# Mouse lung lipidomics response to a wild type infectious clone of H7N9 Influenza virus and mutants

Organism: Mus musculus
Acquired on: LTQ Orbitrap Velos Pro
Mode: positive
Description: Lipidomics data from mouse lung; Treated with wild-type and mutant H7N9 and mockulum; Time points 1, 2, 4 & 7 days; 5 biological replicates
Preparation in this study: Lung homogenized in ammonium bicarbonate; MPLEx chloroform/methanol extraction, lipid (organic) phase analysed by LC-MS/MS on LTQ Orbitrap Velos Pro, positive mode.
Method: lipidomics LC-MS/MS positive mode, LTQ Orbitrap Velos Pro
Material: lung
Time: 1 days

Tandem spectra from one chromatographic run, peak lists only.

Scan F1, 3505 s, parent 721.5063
strong (>30%): 598.5930 184.0303
medium (5-30%): 185.0498 186.0237 581.7390 663.5712
weak (<5%): 705.6415 677.5881 599.2240 659.7336 704.6929

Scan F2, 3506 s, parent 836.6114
strong (>30%): 776.5872 651.5880 184.0069 777.5505
medium (5-30%): 652.5381 775.6377 653.5621
weak (<5%): 778.5447 818.6643 748.6792 749.5863 650.5938

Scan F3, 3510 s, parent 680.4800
strong (>30%): 662.5618 635.6741 617.5908 624.5279 663.6285
medium (5-30%): 535.5844 557.5771 599.5892 311.3485 634.7949 645.6832 621.6208 623.4861 575.6057 603.5499 622.5925 593.5893 279.2939

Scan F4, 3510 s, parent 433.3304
strong (>30%): 98.9841 149.0230
medium (5-30%): 210.9493 208.9525
weak (<5%): 433.3304

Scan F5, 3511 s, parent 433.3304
strong (>30%): 275.0538 289.0231 141.0193 320.8738 127.0520 322.8779
medium (5-30%): 293.1703 85.0851 307.1436 148.9355 415.4445 416.3205 210.8963
weak (<5%): 318.9721 414.8435 376.9957 209.0181 388.3160

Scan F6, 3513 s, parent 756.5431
strong (>30%): 697.5300
medium (5-30%): 615.6638 573.5557 698.2207
weak (<5%): 393.3480 365.2988 392.3365 738.5513 364.3181

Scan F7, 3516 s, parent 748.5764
strong (>30%): 607.6348 184.0365
medium (5-30%): 364.2838 606.6876 624.6549 605.6575 385.3077 184.9474
weak (<5%): 608.2800 730.6254 705.5803

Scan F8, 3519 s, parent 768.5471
strong (>30%): 627.5870 725.5345
medium (5-30%): 709.5793
weak (<5%): 708.5864 628.3870 184.0103

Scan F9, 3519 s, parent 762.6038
strong (>30%): 184.0731
medium (5-30%): 185.0768 100.1121 186.0775
weak (<5%): 124.9998

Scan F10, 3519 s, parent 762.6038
strong (>30%): 184.0433 663.5400
medium (5-30%): 184.9910 186.0111 621.6300 744.7202
weak (<5%): 607.4266 719.5535

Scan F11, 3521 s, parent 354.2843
strong (>30%): 103.0453 175.0375 337.2081
medium (5-30%): 336.3901
weak (<5%): 309.2718 267.0575

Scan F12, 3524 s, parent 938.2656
strong (>30%): 878.6211 920.8055 879.8898 880.5889 919.7903 756.7214 856.6309 678.6761 850.8010 602.1283 915.0590
medium (5-30%): 742.6219 791.7843 853.5479 798.7745 445.2973 902.0660 677.7271

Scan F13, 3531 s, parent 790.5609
strong (>30%): 184.0731
medium (5-30%): 649.5153 164.0081 185.0767 120.9661 605.5494 385.2734 167.9795 506.2613 747.4904 627.5312
weak (<5%): 186.0775 441.2370 341.3048 443.2530 185.9900 124.9998 329.2420

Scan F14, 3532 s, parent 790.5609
strong (>30%): 605.6083
medium (5-30%): 649.6008 747.5659 406.3314 184.0396
weak (<5%): 385.2903 772.7156 731.6431 506.3090

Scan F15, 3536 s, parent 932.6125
strong (>30%): 914.6910 627.6094
medium (5-30%): 869.8126 770.5706 872.6942 855.2360 286.9631 830.3954 889.6091 756.6537 792.6176 747.4398 742.8254 851.8049 630.3946 745.8352 816.7335 749.8960

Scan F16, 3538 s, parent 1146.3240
strong (>30%): 1112.3925 429.0902 1111.7020 355.0450
medium (5-30%): 430.1815 356.0373 341.0468 504.1280 503.1126 281.0316 577.8510 445.1364
weak (<5%): 341.9594 1096.3293 282.0861 371.1017 372.0252 1110.4481

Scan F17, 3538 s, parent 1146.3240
strong (>30%): 1111.1897 429.1547
medium (5-30%): 355.0388 503.0340 341.1241 445.2220 281.0284 371.1664 1095.2378 1109.7874 577.0762
weak (<5%): 267.0602 325.0415 519.2070 651.3176 1108.9744 1111.8317 889.3341

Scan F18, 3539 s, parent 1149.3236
strong (>30%): 1114.1656
medium (5-30%): 429.0798 430.0899 355.0621 356.1270 431.0587 357.0742 505.1801 280.9633 432.1464
weak (<5%): 282.1868 504.1243 1112.5515 503.1977 341.9831 1114.8813 266.9733 341.0191

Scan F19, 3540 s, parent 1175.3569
strong (>30%): 355.1454 429.1235 356.1300 1113.3425 281.1793 430.2947 371.1864 503.1217 431.1484
medium (5-30%): 357.0632 504.3053 505.0913 341.0176 283.1477 864.5900 446.0365 342.9727 1097.1758

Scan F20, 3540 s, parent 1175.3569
strong (>30%): 429.0760 355.0589 1112.3417 430.1317
medium (5-30%): 342.0450 503.0976 356.0940 341.0243 267.0537 372.1740 281.0020 446.3520 504.1163 250.9332 324.9872 519.2983 445.2681 369.2639

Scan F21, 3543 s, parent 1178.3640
strong (>30%): 431.0743 1115.3527 357.0540 355.0890 429.0596 430.0138 356.0364 432.0568 340.9935 281.0493 433.1261 505.2183 447.0743 343.0561 1114.7435 445.2100
medium (5-30%): 281.9716 506.2229

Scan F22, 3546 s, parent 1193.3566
strong (>30%): 1175.0903 1177.3259 826.5486 1176.0811 825.4072 783.1860 759.0947 1133.3402 969.6951 742.7423 616.4014 1094.1765 963.9106 1132.4354
medium (5-30%): 757.9592 828.6556 905.7577 702.7775

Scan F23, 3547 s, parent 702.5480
strong (>30%): 364.2693
medium (5-30%): 339.2874 684.6181 390.2970
weak (<5%): 685.6128 313.2728 392.2309

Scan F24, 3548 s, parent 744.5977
strong (>30%): 184.0110 603.5831
medium (5-30%): 685.5406 684.5847 504.3926
weak (<5%): 726.8168 604.2307

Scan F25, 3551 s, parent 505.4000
strong (>30%): 505.3963 283.0629 281.0603 460.3568 282.0351 417.1739
medium (5-30%): 469.4417 445.3882 486.8055 447.3819 488.5152 343.1293 459.3445 411.3148 455.5200 446.2819 442.2786 284.1221

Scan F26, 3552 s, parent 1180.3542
strong (>30%): 1117.3322 431.0874 358.0947 281.0969 1162.0662 430.1292 433.1420 432.1390 357.0717 669.8020 356.2192 1159.6595 341.9202 1120.4431 833.8145 283.0896 373.1727 446.1821

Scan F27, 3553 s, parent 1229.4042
strong (>30%): 1169.3207 1211.2389 941.0667 1212.0485 746.6812 1169.9906
medium (5-30%): 928.9089 395.3786 764.3208 848.9520 790.5396 983.0869 841.7800 1067.7150 833.8485 465.3895 1150.7383 1083.8773

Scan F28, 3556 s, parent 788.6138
strong (>30%): 184.0215
medium (5-30%): 185.0027
weak (<5%): 746.6971 604.6490 745.5884 771.8033 730.6831 185.9979

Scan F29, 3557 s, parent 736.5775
strong (>30%): 184.0729
medium (5-30%): 185.0766 186.0773 124.9996

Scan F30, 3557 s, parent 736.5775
strong (>30%): 183.9851
medium (5-30%): 184.9991 185.9807
weak (<5%): 691.5902 718.7222

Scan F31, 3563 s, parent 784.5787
strong (>30%): 725.5735
medium (5-30%): 724.6987 601.5964
weak (<5%): 726.4062 309.2842 184.0441 643.6515

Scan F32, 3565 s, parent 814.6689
strong (>30%): 183.9982
medium (5-30%): 629.6047 185.0041 796.7517 771.5632 756.6226 186.0273 673.5924 755.5566 754.5884 795.7854
weak (<5%): 716.7310

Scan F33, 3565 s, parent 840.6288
strong (>30%): 655.5717 183.9622
medium (5-30%): 184.9292 782.6884 781.6000
weak (<5%): 780.7490 185.9651 793.6107 822.7777 656.4698 742.7305 755.4270

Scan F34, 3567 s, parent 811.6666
strong (>30%): 184.0332
medium (5-30%): 793.7498 751.6013 752.6276
weak (<5%): 184.7747

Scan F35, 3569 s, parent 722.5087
strong (>30%): 183.9885 598.5857 184.9924
medium (5-30%): 186.0156 677.6705 705.5765 659.6862 704.6876
weak (<5%): 662.5182 679.5520 603.7452 423.3827 663.5070 624.6579

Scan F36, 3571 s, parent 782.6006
strong (>30%): 184.0732 390.3087
medium (5-30%): 391.3118 599.4987 146.9818 389.3052 599.5543 723.5667 577.5179 723.4603 393.2959 598.5530 722.5447 392.2921
weak (<5%): 641.5911 394.2979 264.2689 295.3190

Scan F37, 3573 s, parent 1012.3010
strong (>30%): 957.6670 995.8737 994.8842 964.2037 429.1475 430.2335 978.3727 956.7285
medium (5-30%): 503.1702 371.1307 833.7347 952.8759 504.1998 340.9317 901.6583 356.3136 341.9975 726.1841

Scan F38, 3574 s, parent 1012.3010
strong (>30%): 956.6924 503.1737
medium (5-30%): 963.3306 429.1883 355.1881 955.6776 951.9409 962.3783 899.7354 953.9408 808.7817 341.1110 371.2114 995.0092 900.6272 445.1380 801.6196
weak (<5%): 281.1357

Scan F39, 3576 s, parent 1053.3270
strong (>30%): 1035.9999 1035.0270 994.0039 833.6161
medium (5-30%): 1036.9298 771.6284 968.6189 784.6737 951.8208 772.6273 925.0875 1017.6572 824.5530 810.8967 837.5601 744.3470 746.5260 783.8469

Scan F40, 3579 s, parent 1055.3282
strong (>30%): 433.3132 645.5974 743.5630 1036.8932 1037.9722
medium (5-30%): 866.9819 584.6832 503.7609 996.6729 505.3859 877.8752 894.8314 548.4317 366.1797 818.5363 580.5850 522.3391 578.0940

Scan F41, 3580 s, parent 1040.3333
strong (>30%): 429.0456 503.0374 354.9982 280.9736 963.2899 340.9821
medium (5-30%): 977.3218 445.0399 371.1633 266.9433 1022.9541 429.8292 415.1019 1021.8530 947.1448 982.0950 741.1312 980.6880

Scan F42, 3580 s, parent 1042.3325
strong (>30%): 505.0862 431.1214 504.2199 503.1566 429.0757 965.3529 979.2788 341.0497 356.0699 280.9704 355.1146 357.0690 860.5298 371.1150 1024.8602 430.1686 1023.8506
medium (5-30%): 342.1518

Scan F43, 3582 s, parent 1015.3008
strong (>30%): 966.3422 980.4409 430.0700 504.3098
medium (5-30%): 505.3008 503.2674 965.1796 431.2040 810.7599 954.8635 768.7872 997.0129 835.7778 974.8523 445.9393 356.0052 311.3055 369.4315

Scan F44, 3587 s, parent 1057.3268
strong (>30%): 433.2078 1040.0510 1038.8981 1012.8910 785.7097 434.2162 745.5685
medium (5-30%): 984.0803 1024.8229 457.2702 914.9073 505.4760 435.2144 972.7255 784.6787 857.9969 979.2091 810.9241

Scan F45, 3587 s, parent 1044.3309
strong (>30%): 429.9279 981.2911 1026.7509 967.3455 969.6946 1025.8616 431.0756 503.2393 357.0909 359.0252 834.7175 984.8695 432.2344 884.3992 871.8369 928.5708 986.7765
medium (5-30%): 342.9926

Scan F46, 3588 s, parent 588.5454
strong (>30%): 570.5359 262.3170 553.4750 571.5327
medium (5-30%): 314.2674 313.2345 315.3465 543.4708 525.4375 500.4868 528.2334 280.3437 558.5992 529.3590
weak (<5%): 530.6108 507.5198 580.1218 501.3438

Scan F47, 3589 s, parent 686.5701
strong (>30%): 361.0258 359.0281 343.0157 149.0446 357.0674 341.0174 360.0286 221.0838 355.0694 225.0426 342.0183 285.0092
medium (5-30%): 431.0869 356.0699 239.0943 299.0614 287.0061 223.0785

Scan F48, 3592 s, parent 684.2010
strong (>30%): 359.0283 341.0178 355.0697 221.0841 149.0448 225.0428
medium (5-30%): 429.0884 285.0095 239.0946 299.0616 400.9845 281.0510 167.0552 418.9948 223.0633 475.0030
weak (<5%): 266.9987 207.0321

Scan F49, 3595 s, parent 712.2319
strong (>30%): 266.2837 294.3152
weak (<5%): 402.9301 574.4219 127.0327 159.0494 703.1774 341.0181 564.4810 137.9749 668.6628 172.1751

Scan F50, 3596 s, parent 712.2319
strong (>30%): 266.2432 429.0817 294.3248 694.5902
medium (5-30%): 667.5992 666.4941 693.5712 591.5961 453.3420 565.5417 652.5619 439.4013 653.5522 593.0789 551.6096 355.2366 587.5624 651.4966

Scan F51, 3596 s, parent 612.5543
strong (>30%): 357.0668 355.0693 356.0705
medium (5-30%): 221.0841 149.0448 285.0082 299.0607 287.0066 313.2725 239.0945 339.2936 402.9829 283.2626 417.0325 100.1122 577.5124 281.0507 222.0847

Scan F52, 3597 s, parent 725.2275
strong (>30%): 601.5382
medium (5-30%): 681.5352 364.2156 600.6479 365.2326 666.4978 682.5114 627.5222 680.5154 579.5806 707.6161 361.2333 362.2217
weak (<5%): 706.5823 624.5747 679.5061 386.2829 623.4293

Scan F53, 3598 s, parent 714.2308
strong (>30%): 696.6663 697.6282 695.7559 283.2990 431.2208 655.3875 429.2220 309.3373 573.6499
medium (5-30%): 626.9390 295.3062 294.2990 268.2282 615.5858 625.7807 453.5066 593.9109 357.1402

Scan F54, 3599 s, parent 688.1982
strong (>30%): 361.0258 357.0671 343.0153 431.0861 433.0842 363.0237 432.0868 359.0357 362.0258 149.0448 221.0840 360.0290 358.0676
medium (5-30%): 344.0160 356.0696 223.0800 345.0132 225.0431

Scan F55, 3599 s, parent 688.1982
strong (>30%): 431.1140 433.1022 432.1036
medium (5-30%): 430.1266 357.0793 429.1110 343.0181 671.7143 358.0999 359.0855 345.0487 356.0688 355.0922 341.1463 344.0061 342.0656 670.7540
weak (<5%): 447.2259

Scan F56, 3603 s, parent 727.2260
strong (>30%): 683.5621 684.6049 629.7076 602.5780 709.7650 603.5490
medium (5-30%): 365.3163 667.5049 364.3060 682.4996 668.6320 708.7067 669.6127 563.6251 586.6520 601.6368 391.3901 363.4068

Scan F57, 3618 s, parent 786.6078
strong (>30%): 184.0230 726.5614 727.5348
medium (5-30%): 768.7148 185.0542 602.6295 725.6014
weak (<5%): 603.6577 645.6505 601.5603 767.7427

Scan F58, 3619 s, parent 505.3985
strong (>30%): 487.4548 460.3567
medium (5-30%): 488.4568 447.4188 283.1240 459.4864 445.4386 424.3652 442.4099 223.0073 417.4915 431.5215 347.4093 368.4148 303.3100
weak (<5%): 345.3530 139.1696 377.6656

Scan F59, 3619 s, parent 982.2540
strong (>30%): 355.1134 372.0632 429.1206 445.1017 356.1199 371.1597 430.0366 341.0273 446.1084 281.0588 282.0451
medium (5-30%): 519.2336 296.9756 964.9675 341.9689 415.1136 433.2968 503.3301

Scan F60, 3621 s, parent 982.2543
strong (>30%): 371.0721 445.0989 355.0535 429.1583 340.9695 281.0755 519.1416
medium (5-30%): 963.9645 267.0583 433.2630 415.1553 503.1647 836.8225 325.0847 297.1117 264.9941 923.9685 299.0701
